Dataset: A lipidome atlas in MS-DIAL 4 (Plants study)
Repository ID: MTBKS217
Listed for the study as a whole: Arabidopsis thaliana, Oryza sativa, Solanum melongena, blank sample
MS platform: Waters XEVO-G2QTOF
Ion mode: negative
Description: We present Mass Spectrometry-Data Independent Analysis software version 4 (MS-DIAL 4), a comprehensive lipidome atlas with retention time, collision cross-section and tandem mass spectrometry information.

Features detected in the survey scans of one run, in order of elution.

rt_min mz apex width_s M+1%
9.54 112.987 2.6e2 6 -
9.54 197.810 3.4e2 2 -
9.54 137.032 2.6e2 3 -
9.55 122.034 3.0e2 2 -
9.55 696.471 5.0e2 5 -
9.56 144.923 3.9e2 3 -
9.56 136.051 3.5e2 6 -
9.56 224.899 2.6e2 2 -
9.57 106.041 5.0e2 3 -
9.57 148.052 3.9e2 5 -
9.57 110.032 3.6e2 1 -
9.57 197.806 2.9e2 2 -
9.57 125.036 2.8e2 4 -
9.57 159.887 2.6e2 2 -
9.58 127.050 4.4e2 2 -
9.59 694.454 2.6e2 1 -
9.59 124.051 5.1e2 3 -
9.59 697.479 5.9e2 3 41
9.59 137.032 2.7e2 1 -
9.61 226.897 5.0e2 2 -
9.61 112.040 3.3e2 2 -
9.61 673.473 2.9e2 3 -
9.61 952.494 3.4e2 2 -
9.62 231.932 5.2e2 2 -
9.62 142.883 5.3e2 1 -
9.62 139.050 2.8e2 2 -
9.62 112.997 2.7e2 2 -
9.63 245.948 2.7e2 3 -
9.63 101.936 2.8e2 3 -
9.64 693.448 7.1e2 7 -
9.64 255.818 2.8e2 3 -
9.64 146.965 3.8e2 2 -
9.64 136.057 2.9e2 2 -
9.65 162.891 3.3e2 2 -
9.65 148.050 2.7e2 5 -
9.65 134.035 2.6e2 2 -
9.65 159.976 4.0e2 3 -
9.65 123.056 3.9e2 3 -
9.65 156.979 3.5e2 2 -
9.66 937.519 3.7e2 3 -
9.67 127.051 3.2e2 2 -
9.68 694.460 4.3e2 3 -
9.68 160.892 3.0e2 2 -
9.69 159.979 5.9e2 4 -
9.69 144.924 3.0e2 2 -
9.69 197.805 2.5e2 6 -
9.69 938.523 2.7e2 6 -
9.69 694.452 2.5e2 6 -
9.71 485.280 3.0e2 1 -
9.71 257.816 2.7e2 3 -
9.71 231.935 3.5e2 6 -
9.72 670.457 3.8e2 2 -
9.72 219.844 3.6e2 5 -
9.72 245.950 2.6e2 1 -
9.72 204.936 2.5e2 3 -
9.72 673.486 2.4e2 2 -
9.72 123.055 3.7e2 6 -
9.72 102.932 2.5e2 5 -
9.73 110.033 2.8e2 3 -
9.73 134.892 2.6e2 2 -
9.73 112.999 3.5e2 5 -
9.74 106.041 4.7e2 4 -
9.74 146.962 3.2e2 3 -
9.74 691.433 2.8e2 4 -
9.75 756.448 3.0e2 3 -
9.75 231.929 4.1e2 5 -
9.75 320.717 4.4e2 2 -
9.75 195.810 3.1e2 5 -
9.75 162.841 2.9e2 2 -
9.75 116.930 2.8e2 3 -
9.75 134.035 2.8e2 3 -
9.76 101.935 4.0e2 2 -
9.76 159.975 3.3e2 2 -
9.76 136.051 4.4e2 2 -
9.76 673.483 2.4e2 2 -
9.77 697.472 3.9e2 2 -
9.77 322.712 3.4e2 3 -
9.77 739.459 2.6e2 1 -
9.77 142.883 3.4e2 3 -
9.77 123.057 2.9e2 3 -
9.77 110.037 2.8e2 4 -
9.77 696.470 4.9e2 4 -
9.77 107.022 2.9e2 2 -
9.78 144.881 5.1e2 6 -
9.78 121.037 2.6e2 5 -
9.78 255.822 4.4e2 5 -
9.79 150.066 4.3e2 1 -
9.79 937.542 3.3e2 2 -
9.80 127.052 4.4e2 1 -
9.80 162.893 3.5e2 4 -
9.80 159.975 6.5e2 6 17
9.81 134.038 3.3e2 1 -
9.81 124.051 5.3e2 11 -
9.81 156.981 4.2e2 3 -
9.81 673.471 2.8e2 3 -
9.82 142.885 4.0e2 2 -
9.83 112.985 3.6e2 4 -
9.83 197.809 2.9e2 2 -
9.83 221.842 2.7e2 2 -
9.83 101.933 4.2e2 2 -
9.83 106.039 3.2e2 3 -
9.84 134.033 3.2e2 8 -
9.84 130.992 3.6e2 2 -
9.85 146.966 6.0e2 4 -
9.86 158.891 2.7e2 2 -
9.86 696.472 4.4e2 3 -
9.86 127.053 3.3e2 3 -
9.86 160.888 3.0e2 2 -
9.87 694.453 2.4e2 4 -
9.87 257.819 2.8e2 2 -
9.88 938.539 3.5e2 2 -
9.88 672.474 4.4e2 3 -
9.88 697.484 4.1e2 11 -
9.88 123.055 3.9e2 2 -
9.88 107.022 3.9e2 2 -
9.89 136.053 4.6e2 1 -
9.89 673.479 4.0e2 4 -
9.89 781.445 3.2e2 2 -
9.89 106.041 4.6e2 3 -
9.89 144.925 3.5e2 2 -
9.89 485.279 2.9e2 2 -
9.89 160.893 2.5e2 2 -
9.90 144.881 6.7e2 3 -
9.90 670.455 3.4e2 2 -
9.90 151.055 3.5e2 2 -
9.90 162.895 2.9e2 3 -
9.91 137.036 4.4e2 2 -
9.91 231.931 4.3e2 7 -
9.91 320.716 2.5e2 1 -
9.91 142.881 4.1e2 6 -
9.91 756.432 3.1e2 2 -
9.91 139.006 2.8e2 3 -
9.93 187.942 5.7e2 7 -
9.93 110.034 3.7e2 3 -
9.93 696.470 5.5e2 13 -
9.93 255.825 3.6e2 1 -
9.95 101.934 3.7e2 3 -
9.96 197.807 3.6e2 5 -
9.96 937.540 2.4e2 2 -
9.96 127.048 4.2e2 2 -
9.96 729.414 2.5e2 1 -
9.97 693.446 5.7e2 10 -
9.97 257.819 2.6e2 3 -
9.97 144.879 5.3e2 2 -
9.97 159.980 5.7e2 2 -
9.97 320.717 2.8e2 4 -
9.98 110.028 3.3e2 1 -
9.99 255.822 2.9e2 2 -
9.99 243.954 2.6e2 6 -
9.99 137.009 2.6e2 7 -
9.99 670.462 3.9e2 1 -
9.99 937.528 3.9e2 4 84
10.00 121.045 2.7e2 2 -
10.01 137.031 3.3e2 3 -
10.01 673.479 3.0e2 4 -
10.01 112.985 3.0e2 1 -
10.02 159.977 5.4e2 2 -
10.02 322.717 2.7e2 2 -
10.03 148.050 3.2e2 3 -
10.03 694.455 2.8e2 3 -
10.03 320.722 2.6e2 1 -
10.05 669.452 7.2e2 6 -
10.05 144.881 4.8e2 5 -
10.05 112.998 4.0e2 3 -
10.05 257.820 3.3e2 5 -
10.05 139.006 2.5e2 2 -
10.05 693.456 5.4e2 5 -
10.05 136.051 5.3e2 3 -
10.05 245.951 3.8e2 2 -
10.05 187.944 3.3e2 2 -
10.05 130.038 3.0e2 3 -
10.06 231.933 3.6e2 4 -
10.06 756.438 2.6e2 2 -
10.07 142.879 4.6e2 5 -
10.07 243.949 4.0e2 3 -
10.07 320.718 3.5e2 2 -
10.07 377.274 3.0e2 4 -
10.07 734.467 3.0e2 2 -
10.08 697.477 4.6e2 5 -
10.08 150.067 3.6e2 3 -
10.08 122.036 2.7e2 2 -
10.08 732.443 2.6e2 4 -
10.08 670.448 2.7e2 2 -
10.08 221.840 2.5e2 2 -
10.09 124.052 4.4e2 3 -
10.09 148.052 3.5e2 2 -
10.09 485.287 2.8e2 2 -
10.09 231.934 3.7e2 4 -
10.09 150.064 3.0e2 2 -
10.09 137.010 2.5e2 2 -
10.10 231.928 4.9e2 3 -
10.10 221.846 2.7e2 3 -
10.10 156.894 2.4e2 5 -
10.10 255.822 4.7e2 5 -
10.10 144.923 3.3e2 3 -
10.10 694.460 2.9e2 3 -
10.10 110.033 2.7e2 4 -
10.11 669.453 7.2e2 5 -
10.11 102.930 3.0e2 4 -
10.11 322.717 2.7e2 4 -
10.11 245.948 3.3e2 3 -
10.11 155.047 2.8e2 2 -
10.12 125.036 3.1e2 2 -
10.13 937.525 2.5e2 1 -
10.13 670.460 3.5e2 3 -
10.14 162.889 3.6e2 2 -
10.14 670.450 3.5e2 6 -
10.14 137.026 2.8e2 3 -
10.14 162.895 4.1e2 2 -
10.15 139.049 2.7e2 3 -
10.15 130.991 2.4e2 2 -
10.15 110.041 3.8e2 3 -
10.15 697.464 3.1e2 3 -
10.16 187.939 2.9e2 2 -
10.16 199.804 2.6e2 2 -
10.16 127.047 2.4e2 3 -
10.16 142.881 4.6e2 3 -
10.16 673.484 3.5e2 6 -
10.17 101.934 5.8e2 2 -
10.17 693.460 4.0e2 2 -
10.17 696.472 3.9e2 4 -
10.17 137.034 3.0e2 1 -
10.17 195.808 2.6e2 3 -
10.17 146.965 4.8e2 4 -
10.18 159.976 5.1e2 6 -
10.18 697.480 4.9e2 5 -
10.18 127.052 3.0e2 3 -
10.18 377.267 2.9e2 3 -
10.18 112.998 3.2e2 4 -
10.18 146.880 2.8e2 2 -
10.18 121.038 4.0e2 2 -
10.18 150.064 3.4e2 2 -
10.19 140.047 3.2e2 1 -
10.19 739.457 2.8e2 1 -
10.19 669.452 7.0e2 19 -
10.19 377.276 3.0e2 4 -
10.20 144.882 4.4e2 6 -
10.20 221.840 2.9e2 2 -
10.20 101.932 4.2e2 2 -
10.21 123.059 2.8e2 2 -
10.21 261.892 2.8e2 2 -
10.21 257.817 4.3e2 2 -
10.22 255.820 3.1e2 2 -
10.22 110.046 2.5e2 3 -
10.23 187.944 3.3e2 5 -
10.24 124.049 4.8e2 5 -
10.24 670.459 3.2e2 2 -
10.24 112.984 2.8e2 4 -
10.24 148.051 3.4e2 7 -
10.25 124.052 4.3e2 7 -
10.25 111.018 2.6e2 1 -
10.26 696.469 6.2e2 7 63
10.26 694.453 3.0e2 3 -
10.26 160.893 2.6e2 3 -
10.26 150.067 2.6e2 5 -
10.26 102.931 3.0e2 1 -
10.26 160.974 2.8e2 2 -
10.26 146.970 2.8e2 2 -
10.27 156.892 4.2e2 1 -
10.27 110.035 2.8e2 5 -
10.28 245.944 5.7e2 2 -
10.28 673.479 2.6e2 2 -
10.28 181.937 2.5e2 2 -
10.28 144.920 4.5e2 2 -
10.29 106.040 4.9e2 6 -
10.29 146.966 3.9e2 3 -
10.29 320.716 3.2e2 5 -
10.30 694.455 4.1e2 3 -
10.30 261.880 3.1e2 1 -
10.30 197.808 2.6e2 4 -
10.30 159.975 5.4e2 5 -
10.30 188.888 3.2e2 1 -
10.31 142.882 4.3e2 2 -
10.31 125.034 3.0e2 6 -
10.32 187.942 4.0e2 7 -
10.33 112.984 2.7e2 2 -
10.33 137.033 3.5e2 2 -
10.33 249.978 2.7e2 2 -
10.34 136.051 4.5e2 5 -
10.34 102.932 2.7e2 4 -
10.34 144.924 3.7e2 6 -
10.34 937.526 3.2e2 2 -
10.34 122.034 2.8e2 1 -
10.34 120.055 2.7e2 2 -
10.34 694.440 2.4e2 2 -
10.35 110.037 3.7e2 3 -
10.35 231.935 3.3e2 2 -
10.35 485.273 4.2e2 1 -
10.35 699.500 3.5e2 2 -
10.36 144.880 5.5e2 2 -
10.36 148.053 2.8e2 2 -
10.37 697.477 4.4e2 4 63
10.37 107.023 3.6e2 1 -
10.38 150.067 3.9e2 2 -
10.39 125.034 3.2e2 3 -
10.39 197.809 2.9e2 2 -
10.40 127.050 3.6e2 2 -
10.40 758.476 3.0e2 3 -
10.40 951.497 2.5e2 2 -
10.41 121.041 4.0e2 2 -
10.41 195.809 4.0e2 3 -
10.41 937.525 2.6e2 3 -
10.41 124.051 4.7e2 5 -
10.41 199.802 3.3e2 2 -
10.42 219.841 2.7e2 3 -
10.42 110.035 2.8e2 3 -
10.42 732.450 2.4e2 2 -
10.43 669.444 5.1e2 2 -
10.43 159.979 4.3e2 3 -
10.43 322.721 3.6e2 3 -
10.43 142.881 3.3e2 3 -
10.44 144.882 5.5e2 6 -
10.44 187.943 3.9e2 2 -
10.44 195.812 2.9e2 2 -
10.44 672.470 4.1e2 6 -
10.44 231.930 4.0e2 6 -
10.44 249.979 2.6e2 2 -
10.45 113.037 2.8e2 2 -
10.45 136.050 2.7e2 1 -
10.45 130.993 2.7e2 1 -
10.46 139.002 3.4e2 2 -
10.47 106.039 5.7e2 2 -
10.47 197.811 2.7e2 2 -
10.48 695.461 7.0e2 2 61
10.48 694.458 4.5e2 2 -
10.49 142.879 3.0e2 2 -
10.49 182.836 2.5e2 2 -
10.49 231.935 3.0e2 2 -
10.49 735.464 2.9e2 2 -
10.49 144.925 2.5e2 6 -
10.50 255.819 5.9e2 2 -
10.50 136.049 3.4e2 2 -
10.50 112.985 2.8e2 5 -
10.50 197.809 2.8e2 2 -
10.50 485.279 2.7e2 2 -
10.50 148.051 3.0e2 2 -
10.50 937.525 2.6e2 3 -
10.50 670.463 2.5e2 1 -
10.51 159.976 6.3e2 6 -
10.51 112.999 3.1e2 2 -
10.51 160.890 2.9e2 3 -
10.51 116.926 2.6e2 2 -
10.51 257.820 3.2e2 1 -
10.52 693.451 5.5e2 7 41
10.52 110.036 3.0e2 2 -
10.52 697.479 5.1e2 6 -
10.52 243.948 2.9e2 3 -
10.52 123.055 4.7e2 1 -
10.53 245.944 4.0e2 2 -
10.53 136.053 4.5e2 2 -
10.53 134.035 3.4e2 6 -
10.53 102.933 2.6e2 1 -
10.54 144.922 2.8e2 2 -
10.54 187.945 4.2e2 2 -
10.54 219.847 2.7e2 2 -
10.55 187.940 5.1e2 5 -
10.55 112.997 2.7e2 4 -
10.56 146.961 3.2e2 2 -
10.56 938.541 2.6e2 2 47
10.57 110.040 3.4e2 2 -
10.57 673.475 4.3e2 3 -
10.57 107.024 3.5e2 1 -
10.58 672.479 3.6e2 2 -
10.58 670.453 3.2e2 4 -
10.58 226.899 2.9e2 2 -
10.58 231.924 4.1e2 2 -
10.58 187.938 5.4e2 1 -
10.59 127.050 2.9e2 7 -
10.60 159.893 3.4e2 2 -
10.60 159.972 3.3e2 2 -
10.60 148.053 3.3e2 9 -
10.60 130.990 2.6e2 2 -
10.60 697.473 4.4e2 4 -
10.60 672.471 4.3e2 4 -
10.60 245.946 2.7e2 2 -
10.60 134.037 2.6e2 3 -
10.61 696.467 4.6e2 6 -
10.61 101.935 3.5e2 4 -
10.61 123.055 4.1e2 3 -
10.62 320.719 3.0e2 3 -
10.63 150.065 4.7e2 3 -
10.63 195.810 4.2e2 6 -
10.63 146.966 4.0e2 2 -
10.63 697.482 5.5e2 2 -
10.63 136.050 3.5e2 3 -
10.64 144.882 5.2e2 4 -
10.64 231.930 3.8e2 2 -
10.65 257.822 4.8e2 1 -
10.65 113.001 2.7e2 6 -
10.65 201.957 2.5e2 2 -
10.66 107.025 3.1e2 2 -
10.66 122.033 3.0e2 2 -
10.66 110.046 2.8e2 3 -
10.67 322.714 4.0e2 5 -
10.67 124.049 3.8e2 3 -
10.67 937.530 2.6e2 2 -
10.68 693.446 5.9e2 7 -
10.68 187.941 5.6e2 1 -
10.69 101.933 4.0e2 4 -
10.71 102.938 2.6e2 3 -
